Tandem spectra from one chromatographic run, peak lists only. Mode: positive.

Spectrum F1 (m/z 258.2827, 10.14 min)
{"data": [[85.101,15],[149.015,9],[152.110,8],[160.975,11],[184.998,9],[198.131,8],[202.997,7],[221.130,8],[229.141,12],[258.281,100]]}

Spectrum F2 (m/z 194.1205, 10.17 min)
{"data": [[107.951,4],[135.047,11],[153.115,4],[183.124,5],[194.118,100]]}

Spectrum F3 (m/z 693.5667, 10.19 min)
{"data": [[117.090,4],[161.024,4],[180.951,4],[342.317,6],[551.283,9],[551.507,11],[615.071,5],[656.400,5],[691.439,6],[693.564,100]]}

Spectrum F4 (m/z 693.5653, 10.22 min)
{"data": [[155.012,5],[313.275,6],[330.332,6],[551.508,10],[558.401,4],[629.881,4],[656.419,4],[659.483,4],[691.449,7],[693.567,100]]}

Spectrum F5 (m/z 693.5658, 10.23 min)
{"data": [[147.119,5],[184.070,7],[260.130,6],[512.003,5],[551.347,6],[551.509,13],[552.497,9],[552.537,9],[608.392,6],[693.563,100]]}

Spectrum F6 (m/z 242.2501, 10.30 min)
{"data": [[120.079,6],[125.032,5],[154.967,10],[158.026,8],[177.957,6],[209.181,8],[242.251,100]]}

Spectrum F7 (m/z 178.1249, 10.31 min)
{"data": [[119.052,36],[122.984,7],[137.073,10],[160.986,6],[178.127,100]]}

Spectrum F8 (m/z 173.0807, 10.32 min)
{"data": [[172.074,5],[172.098,8],[172.116,10],[172.216,15],[173.079,100],[173.133,11]]}

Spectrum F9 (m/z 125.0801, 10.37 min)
{"data": [[82.025,93],[83.061,100],[84.054,73],[107.058,70],[110.025,100],[115.966,90],[116.970,77]]}

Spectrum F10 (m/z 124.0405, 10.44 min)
{"data": [[84.959,2],[124.040,100]]}

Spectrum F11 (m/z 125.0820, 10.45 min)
{"data": [[80.052,11],[125.078,100]]}

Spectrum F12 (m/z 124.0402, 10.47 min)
{"data": [[81.051,3],[82.071,3],[116.973,3],[124.041,100]]}

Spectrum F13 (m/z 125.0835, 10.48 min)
{"data": [[96.044,100]]}

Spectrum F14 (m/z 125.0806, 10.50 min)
{"data": [[80.046,6],[84.960,6],[107.051,9],[115.951,10],[118.971,11],[125.082,100]]}

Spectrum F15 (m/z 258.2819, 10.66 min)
{"data": [[229.147,5],[258.282,100]]}

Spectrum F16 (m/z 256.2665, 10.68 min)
{"data": [[84.082,2],[85.098,1],[112.112,2],[113.098,1],[121.080,1],[138.095,1],[181.140,2],[212.109,2],[236.962,2],[256.267,100]]}

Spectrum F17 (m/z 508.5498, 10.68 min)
{"data": [[99.118,3],[142.029,3],[248.288,3],[256.268,13],[284.301,7],[368.123,3],[421.715,3],[422.287,4],[476.088,3],[508.548,100]]}

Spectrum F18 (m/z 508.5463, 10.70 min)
{"data": [[85.103,3],[86.096,3],[256.268,5],[284.297,3],[325.187,4],[339.287,3],[341.313,3],[459.746,4],[505.289,3],[508.544,100]]}

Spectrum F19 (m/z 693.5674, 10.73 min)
{"data": [[184.073,3],[288.179,3],[299.266,3],[300.265,3],[524.476,3],[551.503,16],[552.510,3],[601.511,3],[690.583,3],[693.565,100]]}

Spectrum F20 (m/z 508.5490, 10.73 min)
{"data": [[124.999,2],[256.266,10],[267.127,2],[273.253,2],[284.303,4],[313.940,2],[412.754,3],[469.283,3],[499.549,2],[508.547,100]]}

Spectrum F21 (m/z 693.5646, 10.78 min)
{"data": [[115.035,3],[180.961,3],[299.265,6],[353.265,4],[387.107,3],[549.474,5],[551.496,6],[552.508,11],[691.445,4],[693.566,100]]}

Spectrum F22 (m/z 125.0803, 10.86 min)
{"data": [[96.043,16],[101.949,22],[116.973,47],[122.025,31],[125.081,100]]}

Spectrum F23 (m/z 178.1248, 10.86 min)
{"data": [[95.088,8],[119.053,21],[133.059,5],[167.008,10],[178.124,100]]}

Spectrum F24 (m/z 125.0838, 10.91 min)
{"data": [[84.044,19],[84.969,35],[125.082,100]]}

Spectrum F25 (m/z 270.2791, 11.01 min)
{"data": [[137.049,66],[158.995,69],[166.985,79],[171.011,100],[184.877,66],[213.087,69],[223.106,97],[230.894,72],[231.968,62],[268.264,72]]}

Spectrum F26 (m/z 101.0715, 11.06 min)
{"data": [[98.008,12],[101.072,100]]}

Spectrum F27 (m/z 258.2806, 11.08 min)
{"data": [[131.082,6],[190.022,14],[197.098,9],[203.894,7],[210.885,9],[211.087,6],[213.884,9],[240.267,12],[256.272,9],[258.283,100]]}

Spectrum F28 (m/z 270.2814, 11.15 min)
{"data": [[84.080,5],[116.972,6],[134.097,8],[157.023,6],[185.133,5],[193.115,8],[197.067,6],[211.029,6],[227.107,5],[270.283,100]]}

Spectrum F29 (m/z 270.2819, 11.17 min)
{"data": [[97.102,7],[166.986,8],[193.175,8],[213.220,5],[225.124,9],[243.110,6],[270.283,100]]}

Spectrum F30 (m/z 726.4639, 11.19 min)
{"data": [[184.073,4],[685.436,100],[686.441,40],[687.442,11]]}

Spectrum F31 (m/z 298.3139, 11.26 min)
{"data": [[85.103,7],[126.152,5],[127.115,8],[174.067,9],[186.879,6],[215.866,8],[239.234,6],[261.217,7],[280.240,6],[298.314,100]]}

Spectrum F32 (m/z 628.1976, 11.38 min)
{"data": [[223.068,21],[225.048,21],[281.051,19],[285.010,26],[299.067,32],[355.071,52],[371.102,100],[372.106,34],[373.103,34],[445.123,26]]}

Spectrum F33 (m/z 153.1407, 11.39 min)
{"data": [[111.059,14],[124.981,9],[135.090,11],[153.141,100]]}

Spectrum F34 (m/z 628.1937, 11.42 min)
{"data": [[223.067,63],[225.045,60],[281.049,29],[285.013,72],[299.066,54],[355.068,100],[356.073,40],[371.101,98],[372.102,47],[445.129,40]]}

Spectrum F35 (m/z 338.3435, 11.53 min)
{"data": [[81.069,9],[121.103,5],[125.099,5],[139.121,7],[169.017,5],[254.278,12],[298.317,8],[321.317,9],[322.325,9],[338.347,100]]}

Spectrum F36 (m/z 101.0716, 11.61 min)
{"data": [[98.007,5],[101.071,100]]}

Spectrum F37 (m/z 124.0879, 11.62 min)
{"data": [[115.961,2],[124.088,100]]}

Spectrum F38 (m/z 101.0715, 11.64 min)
{"data": [[97.508,5],[101.072,100]]}

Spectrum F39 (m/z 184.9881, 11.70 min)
{"data": [[116.972,9],[117.982,28],[127.974,9],[136.060,11],[143.959,100],[161.861,7],[161.971,42],[162.967,9],[163.963,23],[167.123,13]]}

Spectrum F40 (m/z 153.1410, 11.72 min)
{"data": [[124.076,5],[125.109,11],[153.140,100]]}

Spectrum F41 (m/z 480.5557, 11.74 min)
{"data": [[132.104,3],[163.020,4],[171.019,3],[184.075,4],[205.063,2],[300.723,2],[313.276,3],[339.296,2],[461.272,3],[480.552,100]]}

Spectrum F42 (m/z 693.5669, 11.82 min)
{"data": [[239.237,3],[313.278,5],[314.298,3],[327.287,4],[413.709,2],[551.505,12],[552.506,4],[690.550,3],[691.595,8],[693.566,100]]}

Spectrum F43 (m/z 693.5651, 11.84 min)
{"data": [[76.039,3],[117.094,3],[190.097,3],[274.966,3],[363.289,3],[551.508,8],[552.502,13],[691.561,5],[691.603,5],[693.568,100]]}

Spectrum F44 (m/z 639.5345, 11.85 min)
{"data": [[184.078,8],[239.185,8],[268.304,8],[284.314,10],[306.309,8],[330.262,13],[636.541,24],[637.456,23],[637.518,44],[639.532,100]]}

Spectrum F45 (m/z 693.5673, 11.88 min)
{"data": [[262.006,3],[299.247,4],[456.331,2],[521.178,3],[551.504,11],[552.516,4],[690.579,3],[691.452,3],[691.585,8],[693.565,100]]}

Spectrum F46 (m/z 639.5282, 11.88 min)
{"data": [[192.071,4],[409.264,5],[504.879,5],[576.469,5],[617.387,5],[636.495,11],[637.447,8],[637.521,10],[637.681,6],[639.534,100]]}

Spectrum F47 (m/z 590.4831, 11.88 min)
{"data": [[292.299,11],[334.247,47],[348.254,19],[352.254,100],[353.257,10],[366.252,10],[572.465,20],[587.544,25],[588.530,18],[590.481,56]]}

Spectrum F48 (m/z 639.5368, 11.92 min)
{"data": [[174.056,5],[235.160,4],[330.255,4],[399.763,4],[636.147,5],[636.468,8],[636.529,6],[636.729,4],[637.515,31],[639.533,100]]}

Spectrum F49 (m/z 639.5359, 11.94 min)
{"data": [[187.133,8],[215.158,7],[438.282,6],[486.090,6],[525.354,9],[636.496,8],[636.542,8],[637.515,28],[637.850,6],[639.531,100]]}

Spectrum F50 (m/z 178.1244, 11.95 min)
{"data": [[128.094,7],[135.932,9],[137.087,9],[138.102,5],[152.109,16],[152.200,4],[153.933,10],[178.125,100]]}

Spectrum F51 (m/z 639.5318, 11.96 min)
{"data": [[138.058,6],[175.069,5],[224.983,5],[335.347,7],[345.312,6],[412.984,5],[636.530,8],[637.519,24],[637.694,7],[639.529,100]]}

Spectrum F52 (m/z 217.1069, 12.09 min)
{"data": [[148.088,7],[151.943,5],[174.957,8],[187.985,4],[217.104,100]]}

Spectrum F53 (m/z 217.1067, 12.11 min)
{"data": [[151.939,12],[158.092,9],[174.936,7],[200.135,5],[201.120,8],[215.122,6],[217.109,100]]}

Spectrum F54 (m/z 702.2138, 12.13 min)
{"data": [[223.065,35],[225.045,30],[285.014,26],[299.062,31],[355.073,66],[359.031,32],[371.104,100],[372.103,23],[445.123,54],[446.119,25]]}

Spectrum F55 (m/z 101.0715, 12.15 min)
{"data": [[100.074,42],[100.518,8],[101.071,100]]}

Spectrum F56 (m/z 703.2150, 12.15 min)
{"data": [[223.065,40],[225.044,58],[285.013,40],[298.084,27],[299.065,46],[355.073,74],[359.029,39],[371.101,100],[372.102,55],[445.122,38]]}

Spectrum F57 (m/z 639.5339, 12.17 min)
{"data": [[224.173,12],[269.241,9],[302.273,11],[338.669,9],[361.280,9],[573.537,14],[636.450,10],[636.502,9],[637.521,27],[639.532,100]]}

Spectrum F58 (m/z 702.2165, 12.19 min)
{"data": [[223.065,49],[285.014,31],[299.066,65],[355.070,100],[359.030,32],[371.103,90],[372.102,54],[429.085,41],[445.119,75],[446.132,31]]}

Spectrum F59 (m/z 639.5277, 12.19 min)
{"data": [[110.043,6],[330.259,7],[636.003,6],[636.171,5],[636.446,6],[636.542,16],[637.432,9],[637.528,30],[637.688,7],[639.532,100]]}

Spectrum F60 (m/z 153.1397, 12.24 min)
{"data": [[109.079,5],[111.075,5],[123.069,10],[124.086,9],[153.141,100]]}

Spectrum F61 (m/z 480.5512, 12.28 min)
{"data": [[95.081,2],[127.115,2],[242.290,2],[253.874,2],[335.664,3],[440.329,2],[445.818,2],[469.093,3],[478.482,2],[480.551,100]]}

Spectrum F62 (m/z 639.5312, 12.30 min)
{"data": [[453.266,7],[525.871,7],[572.541,12],[621.724,7],[636.535,73],[636.922,12],[637.437,11],[637.524,39],[637.683,12],[639.530,100]]}

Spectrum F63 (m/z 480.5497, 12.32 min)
{"data": [[100.049,3],[102.091,3],[119.087,3],[140.987,3],[173.133,3],[235.240,3],[370.341,4],[407.755,3],[478.359,3],[480.552,100]]}

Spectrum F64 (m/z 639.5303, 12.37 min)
{"data": [[197.122,8],[314.211,5],[554.869,7],[572.545,7],[573.544,6],[636.443,8],[636.537,98],[637.461,6],[637.531,48],[639.535,100]]}

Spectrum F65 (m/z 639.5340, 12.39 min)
{"data": [[366.006,9],[572.539,18],[573.540,9],[636.454,8],[636.538,100],[636.931,8],[637.185,18],[637.441,14],[637.535,52],[639.527,86]]}

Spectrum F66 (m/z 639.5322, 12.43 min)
{"data": [[167.084,9],[278.990,7],[572.532,27],[636.454,8],[636.535,100],[636.926,12],[637.431,10],[637.523,72],[637.672,7],[639.531,69]]}

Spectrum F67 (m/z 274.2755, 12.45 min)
{"data": [[150.072,15],[186.065,7],[204.058,11],[232.151,11],[234.116,11],[255.242,14],[256.266,16],[272.164,8],[274.278,100]]}

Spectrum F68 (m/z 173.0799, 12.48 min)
{"data": [[130.062,40],[173.080,100]]}

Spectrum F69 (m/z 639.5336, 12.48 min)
{"data": [[572.540,10],[573.545,12],[635.624,8],[636.455,16],[636.482,15],[636.541,100],[636.654,11],[637.439,13],[637.537,48],[639.531,93]]}

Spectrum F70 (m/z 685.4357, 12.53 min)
{"data": [[90.979,1],[568.789,1],[615.496,13],[616.498,3],[638.502,1],[682.454,2],[682.545,3],[682.641,2],[683.546,3],[685.437,100]]}

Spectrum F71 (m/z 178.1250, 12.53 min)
{"data": [[101.097,10],[119.048,14],[134.095,7],[136.067,6],[136.084,10],[163.132,8],[171.951,13],[178.126,100]]}

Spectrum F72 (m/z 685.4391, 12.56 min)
{"data": [[117.092,3],[278.692,2],[615.498,12],[616.497,7],[617.496,2],[682.569,5],[683.455,2],[683.502,2],[683.554,7],[685.435,100]]}

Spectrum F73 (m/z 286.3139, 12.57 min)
{"data": [[85.102,9],[227.109,9],[233.896,8],[235.901,10],[238.886,8],[243.059,8],[261.901,8],[279.913,10],[281.897,9],[286.315,100]]}

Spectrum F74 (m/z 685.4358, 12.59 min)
{"data": [[160.114,4],[173.020,5],[358.255,4],[589.904,6],[615.493,20],[616.505,10],[681.568,4],[682.572,5],[683.557,9],[685.440,100]]}

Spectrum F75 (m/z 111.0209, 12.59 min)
{"data": [[79.001,22],[88.006,68],[88.076,26],[90.018,19],[97.010,100],[98.008,17],[100.015,19],[106.006,25],[106.020,37],[109.019,40]]}

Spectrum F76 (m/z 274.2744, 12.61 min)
{"data": [[186.893,87],[199.076,100],[272.740,48]]}

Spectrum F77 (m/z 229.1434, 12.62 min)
{"data": [[77.873,8],[95.085,7],[163.973,5],[175.032,9],[181.979,7],[189.121,11],[190.099,5],[203.057,6],[227.120,7],[229.142,100]]}

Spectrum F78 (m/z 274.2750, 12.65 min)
{"data": [[88.077,14],[123.108,10],[230.146,17],[255.257,6],[274.279,100]]}

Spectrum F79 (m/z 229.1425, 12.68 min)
{"data": [[119.974,9],[128.962,8],[129.095,9],[149.037,8],[156.984,9],[163.963,7],[186.991,9],[190.098,10],[211.126,10],[229.144,100]]}

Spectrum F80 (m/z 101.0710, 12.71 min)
{"data": [[98.508,5],[101.071,100]]}

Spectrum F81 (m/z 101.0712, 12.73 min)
{"data": [[94.941,7],[101.071,100]]}

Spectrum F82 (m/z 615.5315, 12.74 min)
{"data": [[137.105,5],[147.110,5],[468.302,6],[611.759,6],[612.500,10],[612.601,11],[613.297,5],[613.509,32],[613.585,12],[615.523,100]]}

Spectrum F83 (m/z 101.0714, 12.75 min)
{"data": [[74.936,4],[101.072,100]]}

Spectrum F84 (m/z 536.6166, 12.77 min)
{"data": [[95.085,2],[282.247,4],[282.285,9],[284.303,3],[450.522,3],[492.564,3],[533.311,2],[533.531,3],[534.557,11],[536.616,100]]}

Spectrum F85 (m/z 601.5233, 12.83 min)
{"data": [[79.057,8],[81.073,6],[150.140,6],[282.292,7],[293.255,10],[580.555,6],[598.517,9],[598.554,17],[599.507,16],[601.522,100]]}

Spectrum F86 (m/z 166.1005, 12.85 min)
{"data": [[83.059,9],[120.081,15],[124.086,75],[125.080,14],[131.054,9],[133.975,14],[139.099,7],[149.085,12],[150.063,5],[166.098,100]]}

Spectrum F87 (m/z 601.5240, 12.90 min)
{"data": [[83.089,8],[136.122,8],[161.131,9],[539.484,6],[561.673,6],[598.531,17],[598.605,10],[599.526,7],[599.572,11],[601.520,100]]}

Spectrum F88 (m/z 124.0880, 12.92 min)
{"data": [[83.060,3],[124.088,100]]}

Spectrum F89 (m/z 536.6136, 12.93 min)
{"data": [[270.319,2],[281.283,3],[282.290,2],[284.280,2],[284.330,8],[363.315,2],[429.098,3],[534.560,7],[534.603,3],[536.615,100]]}

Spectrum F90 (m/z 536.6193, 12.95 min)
{"data": [[85.099,3],[151.040,2],[282.293,4],[284.332,6],[292.293,3],[379.813,3],[505.758,3],[533.498,2],[534.569,4],[536.615,100]]}

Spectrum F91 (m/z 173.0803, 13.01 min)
{"data": [[130.062,26],[173.080,100]]}

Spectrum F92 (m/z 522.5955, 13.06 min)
{"data": [[147.052,4],[158.025,3],[181.122,4],[240.265,3],[241.193,3],[254.284,4],[264.270,3],[268.279,2],[490.671,3],[522.600,100]]}

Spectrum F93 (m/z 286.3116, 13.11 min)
{"data": [[118.970,11],[120.049,7],[210.882,7],[228.897,7],[243.147,9],[243.884,8],[252.921,11],[261.894,8],[265.009,11],[286.315,100]]}

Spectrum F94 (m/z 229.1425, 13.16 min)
{"data": [[107.060,11],[115.978,4],[117.983,7],[154.074,6],[157.133,4],[167.064,8],[198.108,8],[204.999,8],[211.126,5],[229.141,100]]}

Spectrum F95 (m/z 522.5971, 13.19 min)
{"data": [[124.087,4],[184.001,3],[254.290,10],[268.300,4],[280.258,3],[296.324,4],[464.506,4],[519.490,3],[520.545,5],[522.599,100]]}

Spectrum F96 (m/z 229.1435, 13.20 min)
{"data": [[116.952,11],[148.087,10],[150.105,6],[163.964,8],[182.110,8],[184.889,7],[188.122,5],[189.124,9],[229.141,100]]}

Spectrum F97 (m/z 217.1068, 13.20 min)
{"data": [[122.085,9],[146.102,7],[155.065,5],[172.131,9],[199.086,11],[217.105,100]]}

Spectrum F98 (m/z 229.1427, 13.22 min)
{"data": [[129.944,5],[137.981,5],[148.086,5],[163.971,8],[173.110,6],[181.977,9],[189.088,11],[189.119,6],[217.054,8],[229.142,100]]}

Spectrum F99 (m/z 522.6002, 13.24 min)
{"data": [[139.137,2],[193.125,3],[198.163,3],[212.077,3],[228.241,3],[254.280,4],[268.302,5],[455.324,3],[520.537,5],[522.600,100]]}

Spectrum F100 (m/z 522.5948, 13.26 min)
{"data": [[84.090,3],[138.984,4],[154.167,3],[201.167,3],[207.021,3],[426.200,4],[519.524,3],[520.540,4],[520.593,9],[522.599,100]]}

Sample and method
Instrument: maXis
Sample: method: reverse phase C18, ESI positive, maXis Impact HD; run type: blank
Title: Steatohepatitis progresses to cancer via immunosuppression of HCC directed CD8+ T cells
